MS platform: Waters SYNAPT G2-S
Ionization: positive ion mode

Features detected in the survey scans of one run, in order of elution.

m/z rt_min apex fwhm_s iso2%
439.984 9.88 2.4e3 8 -
512.989 9.88 2.2e3 8 17
333.985 9.88 2.1e3 8 -
450.970 9.88 1.9e3 8 -
333.487 9.88 1.8e3 8 -
173.011 9.88 1.8e3 22 -
432.998 9.88 1.5e3 19 -
225.988 9.88 1.4e3 9 -
655.479 9.88 1.3e3 6 -
234.994 9.88 1.2e3 12 -
153.003 9.88 1.2e3 25 -
196.993 9.88 1.2e3 25 -
184.073 9.88 9.2e2 10 -
452.967 9.88 9.1e2 9 -
344.970 9.88 9.0e2 5 -
761.980 9.88 8.9e2 6 -
596.970 9.88 8.7e2 13 -
758.983 9.88 8.7e2 7 -
226.987 9.88 7.8e2 8 -
664.968 9.88 7.5e2 6 65
726.987 9.88 7.5e2 7 -
367.000 9.88 7.0e2 18 -
141.051 9.88 7.0e2 11 -
168.051 9.88 6.9e2 24 -
343.971 9.88 6.8e2 6 -
724.987 9.88 6.7e2 8 -
801.481 9.88 6.0e2 10 -
488.972 9.88 5.8e2 20 -
211.008 9.88 5.5e2 13 -
490.035 9.88 5.4e2 9 -
761.477 9.88 5.4e2 6 -
703.968 9.88 5.3e2 14 -
110.015 9.88 5.2e2 22 -
111.010 9.88 4.8e2 22 -
211.022 9.88 4.6e2 14 -
798.984 9.88 4.5e2 16 -
125.026 9.90 2.5e3 27 -
740.972 9.90 2.1e3 23 67
257.014 9.90 1.7e3 23 -
210.025 9.90 1.4e3 24 -
799.978 9.90 9.9e2 10 -
177.998 9.90 8.2e2 14 -
226.010 9.90 8.2e2 6 -
451.967 9.90 7.0e2 7 -
394.974 9.90 6.4e2 11 -
211.011 9.90 5.6e2 10 -
149.026 9.90 5.4e2 16 -
103.006 9.90 5.0e2 25 -
206.991 9.90 4.8e2 32 -
781.996 9.90 4.4e2 5 -
225.009 9.91 2.2e3 12 -
126.022 9.91 2.1e3 28 -
172.015 9.91 1.9e3 25 -
142.035 9.91 1.7e3 22 -
290.146 9.91 1.3e3 19 -
250.980 9.91 8.2e2 27 -
212.041 9.91 7.4e2 25 -
548.945 9.91 7.3e2 14 -
452.976 9.91 6.2e2 10 -
596.470 9.91 5.6e2 17 -
344.471 9.91 5.3e2 8 -
177.021 9.91 5.0e2 23 -
439.005 9.91 4.7e2 10 -
315.005 9.91 4.5e2 14 -
550.945 9.91 4.5e2 12 -
215.021 9.93 2.2e3 12 -
195.030 9.93 1.4e3 24 -
278.026 9.93 1.0e3 26 -
197.011 9.93 7.4e2 24 -
489.018 9.93 6.5e2 11 -
182.999 9.93 6.3e2 14 -
400.997 9.93 6.1e2 7 -
488.065 9.93 5.7e2 7 -
297.010 9.93 5.6e2 9 -
549.946 9.93 5.3e2 13 -
477.079 9.93 4.8e2 16 -
720.007 9.93 4.7e2 6 -
167.019 9.93 4.6e2 22 -
227.007 9.95 6.9e2 14 -
144.031 9.95 6.2e2 14 -
743.966 9.95 5.0e2 11 -
169.046 9.98 1.3e3 26 -
213.037 9.98 1.2e3 9 -
180.974 9.98 1.1e3 40 -
274.040 9.98 9.7e2 9 -
403.155 9.98 7.4e2 12 -
450.982 9.98 7.2e2 12 -
185.042 9.98 6.9e2 28 -
463.066 9.98 6.4e2 7 -
695.339 9.98 5.1e2 8 -
171.035 9.98 5.0e2 13 -
184.046 9.98 4.9e2 25 -
334.950 9.99 1.1e3 15 -
450.974 9.99 8.9e2 8 -
168.034 9.99 6.4e2 10 -
294.969 9.99 5.7e2 18 -
208.969 9.99 5.5e2 15 -
476.080 9.99 5.5e2 11 -
161.980 10.01 1.5e3 52 -
120.954 10.01 5.6e2 27 -
737.157 10.03 1.9e3 10 19
643.107 10.05 9.2e2 11 -
545.131 10.05 7.8e2 9 39
715.189 10.05 6.1e2 11 -
262.139 10.06 1.6e3 8 -
144.138 10.06 8.4e2 20 -
666.241 10.06 7.4e2 4 -
313.982 10.06 6.8e2 10 -
639.291 10.08 5.3e2 15 39
241.103 10.10 1.6e3 14 -
312.173 10.10 4.3e2 11 -
690.196 10.11 5.7e2 8 -
631.307 10.11 4.8e2 10 -
176.107 10.11 4.6e2 15 -
271.113 10.11 4.5e2 17 -
429.111 10.13 1.3e3 21 -
301.150 10.13 5.3e2 17 -
126.091 10.13 4.8e2 9 -
631.313 10.13 4.3e2 12 -
223.093 10.13 4.3e2 17 -
373.244 10.15 1.3e3 13 -
256.118 10.15 7.0e2 16 -
193.133 10.15 6.7e2 15 -
164.107 10.15 6.6e2 12 -
356.058 10.15 4.8e2 16 -
146.081 10.15 4.7e2 13 -
209.128 10.17 9.6e2 25 -
180.102 10.17 9.1e2 14 -
467.123 10.17 6.9e2 11 -
237.123 10.17 6.8e2 14 -
598.285 10.17 6.6e2 5 -
228.123 10.17 6.6e2 18 -
389.131 10.17 6.0e2 14 -
208.096 10.17 5.6e2 14 -
343.123 10.18 2.0e3 9 -
430.197 10.18 1.2e3 5 -
110.060 10.18 1.0e3 16 -
145.050 10.18 9.6e2 7 -
407.102 10.18 6.7e2 5 -
678.714 10.18 6.3e2 4 -
194.118 10.18 5.7e2 14 -
212.128 10.18 4.8e2 18 -
526.759 10.18 4.4e2 4 -
787.172 10.20 1.7e3 13 18
813.332 10.20 1.4e3 6 -
678.210 10.20 4.6e2 5 -
229.103 10.22 4.5e2 21 -
347.121 10.25 1.1e3 21 -
260.197 10.25 8.3e2 7 -
317.151 10.25 5.0e2 15 -
246.133 10.26 1.4e3 21 -
361.109 10.26 9.7e2 20 -
560.266 10.26 5.5e2 11 -
331.147 10.30 1.6e3 21 -
159.113 10.30 1.3e3 24 -
114.091 10.30 5.5e2 20 -
423.189 10.30 5.0e2 5 -
758.222 10.31 4.4e2 20 -
128.623 10.35 1.8e3 17 -
199.144 10.37 5.5e2 16 -
138.964 10.37 5.4e2 23 -
229.155 10.37 5.0e2 19 -
684.202 10.37 4.3e2 29 -
171.149 10.38 2.0e3 24 -
114.128 10.40 7.4e2 12 -
334.956 10.40 5.8e2 12 -
144.102 10.42 6.4e2 16 -
129.124 10.42 4.7e2 11 -
284.331 10.43 1.2e3 118 -
303.247 10.43 6.1e2 14 -
243.073 10.47 5.1e2 16 -
130.123 10.49 1.2e3 21 -
158.117 10.49 5.9e2 22 -
243.075 10.51 4.7e2 20 -
179.128 10.53 9.7e2 16 -
145.097 10.53 5.6e2 16 -
277.022 10.53 4.7e2 16 -
375.224 10.57 1.0e3 5 -
806.368 10.62 5.2e2 5 -
726.834 10.62 4.7e2 11 -
755.341 10.63 5.0e2 5 -
369.249 10.69 1.9e3 19 -
484.276 10.69 6.6e2 8 -
317.153 10.69 5.2e2 6 -
803.350 10.69 4.5e2 3 -
605.276 10.72 1.6e3 9 -
240.269 10.72 9.6e2 112 -
242.642 10.72 7.5e2 8 -
185.129 10.72 4.6e2 21 -
755.344 10.82 5.1e2 8 -
328.016 10.83 5.0e2 4 -
210.112 10.90 9.0e2 31 -
300.154 10.90 4.3e2 16 -
846.308 10.99 4.8e2 14 -
459.198 11.01 8.6e2 7 -
227.111 11.07 1.1e3 23 -
578.267 11.07 1.1e3 6 -
298.097 11.09 9.9e2 19 -
355.155 11.09 9.9e2 20 -
138.055 11.10 4.4e2 27 -
